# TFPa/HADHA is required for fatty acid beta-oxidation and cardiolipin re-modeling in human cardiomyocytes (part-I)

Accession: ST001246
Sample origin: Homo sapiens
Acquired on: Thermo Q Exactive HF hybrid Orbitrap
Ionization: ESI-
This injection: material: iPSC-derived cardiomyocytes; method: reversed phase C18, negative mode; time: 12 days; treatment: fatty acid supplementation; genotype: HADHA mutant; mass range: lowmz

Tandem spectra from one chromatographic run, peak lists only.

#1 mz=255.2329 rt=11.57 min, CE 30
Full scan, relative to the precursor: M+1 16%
ms2 = [(255.1525, 1), (255.2329, 100), (255.2963, 1)]

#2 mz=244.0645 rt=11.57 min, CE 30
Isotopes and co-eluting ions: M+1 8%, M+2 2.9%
ms2 = [(115.9191, 1), (166.0321, 13), (184.0428, 100)]

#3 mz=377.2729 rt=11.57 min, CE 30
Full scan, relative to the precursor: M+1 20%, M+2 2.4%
ms2 = [(73.0086, 100), (82.0004, 88), (152.0757, 92), (220.0126, 96)]

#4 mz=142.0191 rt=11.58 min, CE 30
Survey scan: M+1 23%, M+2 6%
ms2 = [(73.6549, 64), (91.8371, 65), (92.9930, 67), (109.7128, 65), (115.0290, 100), (132.4758, 61)]

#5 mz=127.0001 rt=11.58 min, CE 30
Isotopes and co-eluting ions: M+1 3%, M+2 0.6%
ms2 = [(111.9231, 84), (116.1356, 100)]

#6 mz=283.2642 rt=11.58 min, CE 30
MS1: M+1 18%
ms2 = [(213.0707, 1), (283.2642, 100)]

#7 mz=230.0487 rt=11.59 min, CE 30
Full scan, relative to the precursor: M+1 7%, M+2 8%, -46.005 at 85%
ms2 = [(72.2130, 10), (87.2595, 11), (184.0432, 100), (184.3021, 11), (198.5936, 11), (203.9732, 14), (220.5701, 18)]

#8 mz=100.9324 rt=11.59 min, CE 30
ms2 = [(99.9246, 72), (100.9324, 100)]

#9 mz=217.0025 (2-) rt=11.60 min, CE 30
ms2 = [(116.9387, 3), (132.9805, 2), (174.9917, 93), (175.0283, 1), (214.3645, 2), (214.3897, 2), (217.0026, 100)]

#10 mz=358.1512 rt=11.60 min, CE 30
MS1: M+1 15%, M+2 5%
ms2 = [(127.1495, 2), (166.0325, 18), (184.0428, 100), (217.0754, 2), (280.1193, 3), (298.1306, 69)]

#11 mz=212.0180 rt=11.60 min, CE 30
ms2 = [(92.0493, 27), (134.0266, 6), (136.0425, 19), (141.0004, 31), (146.0965, 47), (148.1122, 100), (156.0113, 19)]

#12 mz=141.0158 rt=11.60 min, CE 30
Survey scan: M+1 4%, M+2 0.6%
ms2 = [(77.0481, 92), (77.9289, 84), (77.9549, 78), (113.9099, 100), (127.8294, 85), (131.0990, 91), (137.0668, 93)]

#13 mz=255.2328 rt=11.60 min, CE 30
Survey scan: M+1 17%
ms2 = [(255.1676, 1), (255.2329, 100)]

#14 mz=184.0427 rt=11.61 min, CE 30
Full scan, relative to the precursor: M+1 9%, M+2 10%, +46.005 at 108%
ms2 = [(76.9687, 5), (78.9845, 1), (94.9793, 4), (164.0163, 1), (166.0321, 13), (182.0271, 2), (184.0428, 100)]

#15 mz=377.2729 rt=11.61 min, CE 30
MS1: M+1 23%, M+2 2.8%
ms2 = [(98.8604, 91), (133.1544, 99), (241.0360, 99), (242.7773, 100)]

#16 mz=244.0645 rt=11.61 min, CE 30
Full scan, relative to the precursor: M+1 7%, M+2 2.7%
ms2 = [(100.9321, 1), (166.0321, 16), (184.0429, 100)]

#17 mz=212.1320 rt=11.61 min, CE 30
ms2 = [(92.0493, 31), (136.0427, 19), (141.0005, 32), (146.0965, 47), (148.1122, 100), (156.0113, 20)]

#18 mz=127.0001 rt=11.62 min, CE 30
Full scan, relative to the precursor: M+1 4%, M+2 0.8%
ms2 = [(76.8260, 100), (77.8730, 93), (90.7462, 92)]

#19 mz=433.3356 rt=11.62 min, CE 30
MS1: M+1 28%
ms2 = [(113.0596, 25), (113.5306, 21), (213.7003, 57), (213.7255, 100), (288.8714, 20), (331.2676, 47)]

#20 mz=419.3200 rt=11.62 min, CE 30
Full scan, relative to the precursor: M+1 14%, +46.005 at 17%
ms2 = [(74.9362, 67), (88.9385, 59), (104.9526, 87), (113.0597, 100), (337.3094, 72), (348.9753, 65), (384.8102, 62), (386.0937, 58)]

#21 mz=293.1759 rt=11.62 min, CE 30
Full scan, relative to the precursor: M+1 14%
ms2 = [(71.0126, 3), (102.9555, 3), (192.1149, 3), (193.1591, 11), (220.1464, 31), (221.1295, 2), (221.1544, 93), (236.1052, 100), (249.1857, 6), (293.1772, 31)]

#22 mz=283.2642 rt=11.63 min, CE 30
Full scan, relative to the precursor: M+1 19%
ms2 = [(283.1905, 1), (283.2642, 100), (283.3235, 1), (283.3381, 1)]

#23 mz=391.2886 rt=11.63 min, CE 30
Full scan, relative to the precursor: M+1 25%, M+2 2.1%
ms2 = [(87.0079, 14), (131.9607, 10), (139.0793, 10), (331.2676, 100)]

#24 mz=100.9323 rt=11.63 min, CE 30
ms2 = [(87.9622, 1), (100.9324, 100)]

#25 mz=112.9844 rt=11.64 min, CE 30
ms2 = [(70.9136, 84), (73.9636, 77), (74.9847, 100), (80.0406, 82), (95.0348, 96), (97.1282, 80), (101.0429, 89), (104.9756, 100), (109.9945, 84)]

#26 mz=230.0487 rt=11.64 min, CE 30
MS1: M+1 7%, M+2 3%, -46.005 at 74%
ms2 = [(84.7460, 18), (91.7164, 19), (121.2135, 24), (141.3371, 18), (142.5877, 21), (184.0424, 100), (195.5273, 20), (203.9720, 47), (220.6378, 30)]

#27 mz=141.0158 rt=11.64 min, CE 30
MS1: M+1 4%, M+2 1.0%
ms2 = [(74.0912, 95), (127.2130, 100)]

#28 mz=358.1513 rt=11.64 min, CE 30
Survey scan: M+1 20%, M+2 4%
ms2 = [(166.0320, 18), (184.0428, 100), (214.2701, 17), (298.1299, 59), (329.7802, 2), (340.7798, 2)]

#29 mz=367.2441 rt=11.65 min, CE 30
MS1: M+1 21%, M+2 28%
ms2 = [(99.0284, 14), (149.1524, 13), (202.9874, 100), (217.0028, 77), (217.1610, 13), (295.7075, 14)]

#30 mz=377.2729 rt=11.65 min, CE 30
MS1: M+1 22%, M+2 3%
ms2 = [(121.1511, 18), (216.2170, 100)]

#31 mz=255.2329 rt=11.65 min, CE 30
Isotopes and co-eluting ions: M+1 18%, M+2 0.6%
ms2 = [(255.1678, 1), (255.2329, 100), (255.3167, 1)]

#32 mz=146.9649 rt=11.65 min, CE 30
ms2 = [(71.7462, 100)]

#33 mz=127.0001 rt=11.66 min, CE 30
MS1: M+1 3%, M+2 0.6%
ms2 = [(74.9030, 84), (102.0733, 91), (103.4596, 83), (110.3701, 100), (121.5512, 95)]

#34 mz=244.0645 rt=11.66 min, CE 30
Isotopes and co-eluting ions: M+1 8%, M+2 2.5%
ms2 = [(88.8790, 2), (100.9324, 38), (115.9196, 84), (158.9745, 31), (166.0320, 12), (184.0428, 100), (217.9012, 9)]

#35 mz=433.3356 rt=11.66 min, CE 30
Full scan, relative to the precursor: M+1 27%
ms2 = [(76.0136, 18), (127.0004, 25), (213.2173, 22), (283.2636, 25), (331.2685, 100), (373.3206, 20)]

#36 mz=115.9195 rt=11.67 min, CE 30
ms2 = [(89.0131, 18), (99.9246, 21), (115.9195, 100)]

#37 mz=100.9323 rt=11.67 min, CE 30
ms2 = [(99.9246, 60), (100.9323, 100)]

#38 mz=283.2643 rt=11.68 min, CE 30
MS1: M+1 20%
ms2 = [(70.8142, 1), (283.2642, 100)]

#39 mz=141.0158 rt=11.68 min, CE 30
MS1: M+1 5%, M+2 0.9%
ms2 = [(71.9356, 79), (80.5077, 84), (86.6815, 77), (88.8589, 81), (92.1618, 97), (122.3572, 100)]

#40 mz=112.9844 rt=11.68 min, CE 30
ms2 = [(76.0114, 78), (76.7544, 100), (84.9887, 88), (95.1825, 88), (99.5200, 88), (111.0307, 83)]

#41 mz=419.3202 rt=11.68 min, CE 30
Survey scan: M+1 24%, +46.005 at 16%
ms2 = [(146.6549, 10), (161.8404, 10), (166.2234, 10), (213.4548, 100), (234.1124, 9), (311.9359, 11), (373.5445, 10)]

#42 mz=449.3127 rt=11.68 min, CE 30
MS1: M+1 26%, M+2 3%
ms2 = [(70.5138, 27), (71.9617, 28), (102.3944, 28), (220.6455, 100), (319.1251, 27)]

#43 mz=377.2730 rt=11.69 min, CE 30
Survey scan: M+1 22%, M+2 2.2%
ms2 = [(74.4608, 31), (79.0618, 30), (148.7275, 36), (155.7327, 31), (196.1601, 30), (200.4391, 32), (217.3325, 46), (217.3541, 100), (330.9741, 38)]

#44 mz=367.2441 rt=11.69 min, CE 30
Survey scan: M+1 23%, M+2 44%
ms2 = [(119.9714, 15), (158.9747, 20), (202.9872, 100), (208.2610, 17), (217.0034, 64)]

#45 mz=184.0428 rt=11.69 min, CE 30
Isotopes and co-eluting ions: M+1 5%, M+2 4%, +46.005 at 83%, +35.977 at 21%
ms2 = [(76.9688, 6), (94.9794, 3), (157.0508, 1), (164.0159, 1), (166.0321, 13), (182.0270, 2), (184.0428, 100)]

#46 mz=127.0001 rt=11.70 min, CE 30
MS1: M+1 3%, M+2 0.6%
ms2 = [(110.6638, 100)]

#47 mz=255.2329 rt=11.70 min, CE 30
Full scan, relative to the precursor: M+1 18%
ms2 = [(255.1701, 1), (255.2328, 100), (255.2830, 1), (255.2979, 1), (255.3074, 1)]

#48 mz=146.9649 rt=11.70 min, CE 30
ms2 = [(98.8025, 100), (118.7558, 91), (124.7891, 94)]

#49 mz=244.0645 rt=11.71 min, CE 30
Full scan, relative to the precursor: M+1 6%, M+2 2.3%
ms2 = [(100.9324, 41), (105.8901, 1), (115.9195, 100), (116.9273, 3), (132.9228, 2), (158.9745, 42), (166.0322, 11), (184.0427, 78), (185.9100, 2), (217.9000, 11)]

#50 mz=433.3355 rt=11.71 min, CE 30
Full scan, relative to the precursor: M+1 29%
ms2 = [(127.0003, 31), (127.1635, 25), (283.2635, 100), (331.2703, 48), (373.3156, 52)]

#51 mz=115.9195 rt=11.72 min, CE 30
ms2 = [(83.0135, 4), (89.0134, 10), (99.9244, 24), (115.9196, 100)]

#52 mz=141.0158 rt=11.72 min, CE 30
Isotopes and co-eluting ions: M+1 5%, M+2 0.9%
ms2 = [(71.9745, 78), (79.9932, 79), (80.0612, 86), (90.0482, 84), (92.0517, 90), (112.8693, 100), (117.0867, 92), (138.8502, 82)]

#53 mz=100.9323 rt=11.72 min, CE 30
ms2 = [(99.9246, 51), (100.9324, 100), (100.9525, 1)]

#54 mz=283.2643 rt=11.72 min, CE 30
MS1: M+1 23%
ms2 = [(283.1890, 1), (283.2643, 100), (283.3224, 1), (283.3375, 1)]

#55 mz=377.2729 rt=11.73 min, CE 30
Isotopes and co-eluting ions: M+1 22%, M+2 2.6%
ms2 = [(76.6811, 23), (185.7610, 22), (217.1686, 21), (217.3453, 100), (228.8001, 21), (233.7079, 25), (311.5726, 24)]

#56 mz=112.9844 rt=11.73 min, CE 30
ms2 = [(70.0739, 76), (75.0247, 81), (76.0885, 78), (82.9003, 100), (83.8681, 76), (90.0110, 75), (93.9600, 73), (100.9096, 85), (102.9949, 97), (108.8853, 88)]

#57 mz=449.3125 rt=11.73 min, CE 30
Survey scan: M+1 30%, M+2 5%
ms2 = [(82.8953, 79), (87.0073, 80), (97.0651, 100), (202.9883, 87), (417.8029, 88)]

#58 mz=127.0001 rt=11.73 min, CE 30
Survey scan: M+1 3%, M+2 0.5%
ms2 = [(78.1119, 83), (89.5115, 77), (92.8015, 85), (114.8028, 100)]

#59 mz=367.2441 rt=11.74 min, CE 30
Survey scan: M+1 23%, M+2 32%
ms2 = [(113.0504, 17), (174.9907, 31), (194.2222, 18), (202.9866, 100), (217.0026, 82), (290.2430, 18), (304.2505, 25), (312.0810, 18)]

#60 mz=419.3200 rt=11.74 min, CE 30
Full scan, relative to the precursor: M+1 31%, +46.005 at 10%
ms2 = [(104.9531, 90), (113.0598, 83), (255.2329, 100), (334.0695, 75), (346.3638, 73)]

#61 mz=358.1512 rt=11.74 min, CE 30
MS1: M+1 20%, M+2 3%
ms2 = [(92.8968, 3), (114.1435, 2), (166.0330, 21), (184.0428, 100), (298.1302, 60)]

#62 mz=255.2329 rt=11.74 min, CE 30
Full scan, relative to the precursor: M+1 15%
ms2 = [(255.1700, 1), (255.2329, 100), (255.2976, 1)]

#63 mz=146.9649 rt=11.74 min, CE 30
ms2 = [(75.4006, 79), (96.1411, 71), (101.0692, 71), (146.9645, 100)]

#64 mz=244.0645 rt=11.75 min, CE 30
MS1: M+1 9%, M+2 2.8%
ms2 = [(100.9325, 36), (115.9196, 100), (116.9275, 3), (132.9222, 2), (158.9746, 41), (166.0326, 11), (167.1466, 2), (184.0429, 96), (185.9109, 2), (217.9014, 14)]

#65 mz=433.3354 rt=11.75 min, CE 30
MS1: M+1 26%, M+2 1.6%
ms2 = [(106.9711, 50), (121.9121, 46), (158.1947, 46), (209.8327, 52), (271.1780, 47), (283.2635, 83), (290.0403, 43), (331.2668, 100), (351.2556, 60)]

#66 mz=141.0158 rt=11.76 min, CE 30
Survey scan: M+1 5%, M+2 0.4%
ms2 = [(74.3444, 94), (138.5694, 100)]

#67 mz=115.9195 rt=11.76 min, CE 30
ms2 = [(85.8905, 5), (89.0134, 24), (99.9247, 27), (115.9195, 100)]

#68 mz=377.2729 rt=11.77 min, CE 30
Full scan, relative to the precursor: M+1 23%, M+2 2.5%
ms2 = [(104.0758, 67), (106.9845, 60), (129.1497, 63), (220.1028, 100), (347.3164, 66)]

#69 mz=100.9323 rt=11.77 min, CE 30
ms2 = [(99.9246, 62), (100.9324, 100)]

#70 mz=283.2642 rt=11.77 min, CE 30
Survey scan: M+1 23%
ms2 = [(283.1914, 1), (283.2044, 1), (283.2642, 100), (283.3231, 1), (283.3400, 1)]

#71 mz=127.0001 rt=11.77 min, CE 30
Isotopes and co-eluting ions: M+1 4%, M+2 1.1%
ms2 = [(96.9007, 100)]

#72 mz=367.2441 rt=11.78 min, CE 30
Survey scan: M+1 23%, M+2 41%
ms2 = [(80.9161, 20), (84.9745, 19), (202.9870, 100), (217.0028, 92), (249.0968, 23)]

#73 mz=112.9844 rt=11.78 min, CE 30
ms2 = [(70.6870, 87), (91.7115, 91), (92.2943, 100)]

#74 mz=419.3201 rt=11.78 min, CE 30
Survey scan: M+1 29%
ms2 = [(98.1833, 42), (100.6110, 43), (218.6826, 100), (255.2328, 68), (282.5413, 44), (302.8786, 45), (355.1818, 44)]

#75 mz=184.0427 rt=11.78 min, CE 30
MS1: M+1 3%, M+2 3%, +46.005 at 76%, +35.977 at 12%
ms2 = [(76.9687, 5), (94.9793, 3), (166.0320, 13), (182.0264, 2), (184.0428, 100)]

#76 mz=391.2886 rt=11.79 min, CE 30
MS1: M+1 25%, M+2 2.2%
ms2 = [(92.6947, 7), (127.4776, 8), (127.7425, 7), (132.7679, 8), (213.3380, 43), (213.3628, 29), (215.4434, 7), (227.1221, 8), (331.2680, 100)]

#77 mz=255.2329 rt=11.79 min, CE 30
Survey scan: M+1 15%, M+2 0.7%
ms2 = [(255.1536, 1), (255.1677, 1), (255.2329, 100), (255.2827, 1), (255.2950, 1)]

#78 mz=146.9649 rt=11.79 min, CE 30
ms2 = [(84.9211, 87), (114.9600, 86), (131.9404, 100)]

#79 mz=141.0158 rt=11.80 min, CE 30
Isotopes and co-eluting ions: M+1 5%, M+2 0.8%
ms2 = [(74.4429, 96), (132.0152, 100)]

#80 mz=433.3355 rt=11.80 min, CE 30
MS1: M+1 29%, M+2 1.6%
ms2 = [(118.9585, 25), (283.2633, 52), (331.2684, 100), (351.2545, 34), (359.4384, 26)]

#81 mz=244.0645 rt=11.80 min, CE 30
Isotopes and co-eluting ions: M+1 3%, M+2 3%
ms2 = [(100.9324, 49), (115.9195, 100), (116.9274, 3), (132.9231, 2), (158.9745, 33), (163.8814, 1), (166.0326, 12), (184.0429, 88), (185.9110, 2), (217.9008, 9)]

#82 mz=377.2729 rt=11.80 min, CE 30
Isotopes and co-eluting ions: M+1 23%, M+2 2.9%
ms2 = [(104.3534, 81), (155.1978, 79), (218.3727, 90), (220.0920, 100)]

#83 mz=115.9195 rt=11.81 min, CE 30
ms2 = [(89.0132, 14), (99.9249, 23), (115.9195, 100)]

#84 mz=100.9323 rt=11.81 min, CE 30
ms2 = [(75.9799, 1), (100.9323, 100)]

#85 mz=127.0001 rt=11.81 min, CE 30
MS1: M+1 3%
ms2 = [(116.2872, 100), (118.3942, 92), (120.2057, 94)]

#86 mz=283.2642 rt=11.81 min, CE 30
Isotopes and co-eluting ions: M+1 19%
ms2 = [(70.8143, 1), (283.2643, 100)]

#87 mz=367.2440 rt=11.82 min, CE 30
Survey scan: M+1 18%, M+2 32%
ms2 = [(101.9419, 15), (202.9868, 100), (217.0039, 27)]

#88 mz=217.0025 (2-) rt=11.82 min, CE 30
ms2 = [(100.9325, 6), (115.9195, 14), (116.9386, 10), (132.9223, 1), (132.9808, 3), (158.9747, 8), (174.9916, 100), (217.0027, 100), (219.5873, 1)]

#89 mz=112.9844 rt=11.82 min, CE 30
ms2 = [(84.9901, 80), (95.9508, 100), (104.5254, 81), (109.9818, 90)]

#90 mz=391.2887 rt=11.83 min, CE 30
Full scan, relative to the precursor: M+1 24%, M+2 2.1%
ms2 = [(83.2270, 12), (119.6863, 12), (151.5733, 15), (204.2857, 14), (213.6994, 60), (213.7245, 42), (219.9878, 14), (236.3172, 13), (331.2683, 100)]

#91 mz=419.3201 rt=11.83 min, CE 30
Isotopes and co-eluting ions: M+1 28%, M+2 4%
ms2 = [(71.7811, 12), (115.7367, 10), (187.0060, 10), (213.4508, 100), (226.3812, 11), (291.3672, 13), (359.2960, 14)]

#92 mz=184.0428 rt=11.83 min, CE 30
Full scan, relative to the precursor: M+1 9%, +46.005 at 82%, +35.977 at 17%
ms2 = [(76.9687, 6), (78.9845, 1), (94.9791, 3), (113.9249, 1), (164.0167, 1), (166.0320, 13), (182.0268, 1), (184.0427, 100)]

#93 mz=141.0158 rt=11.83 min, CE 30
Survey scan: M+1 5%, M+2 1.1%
ms2 = [(77.0327, 100), (78.5676, 87), (80.3912, 85), (119.0789, 81)]

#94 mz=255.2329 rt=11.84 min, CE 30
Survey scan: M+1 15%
ms2 = [(213.3528, 1), (255.2328, 100)]

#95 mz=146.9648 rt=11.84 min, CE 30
ms2 = [(80.8005, 90), (89.5980, 87), (110.3048, 89), (138.1240, 100)]

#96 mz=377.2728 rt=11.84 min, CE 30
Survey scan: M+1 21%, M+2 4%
ms2 = [(75.7706, 8), (96.8957, 8), (213.0747, 100)]

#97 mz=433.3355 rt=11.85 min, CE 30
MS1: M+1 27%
ms2 = [(90.9666, 47), (126.9998, 61), (255.2266, 45), (283.2651, 100), (331.2690, 99), (372.8426, 59)]

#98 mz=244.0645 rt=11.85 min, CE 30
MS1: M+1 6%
ms2 = [(100.9323, 33), (115.9196, 84), (116.9272, 3), (158.9742, 35), (166.0323, 11), (184.0428, 100), (217.9007, 8)]

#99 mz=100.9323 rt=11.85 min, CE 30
ms2 = [(99.9246, 54), (100.9122, 1), (100.9323, 100)]

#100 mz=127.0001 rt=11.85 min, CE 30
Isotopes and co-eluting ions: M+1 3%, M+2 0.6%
ms2 = [(72.9212, 91), (80.5935, 92), (99.2819, 93), (119.1784, 100)]
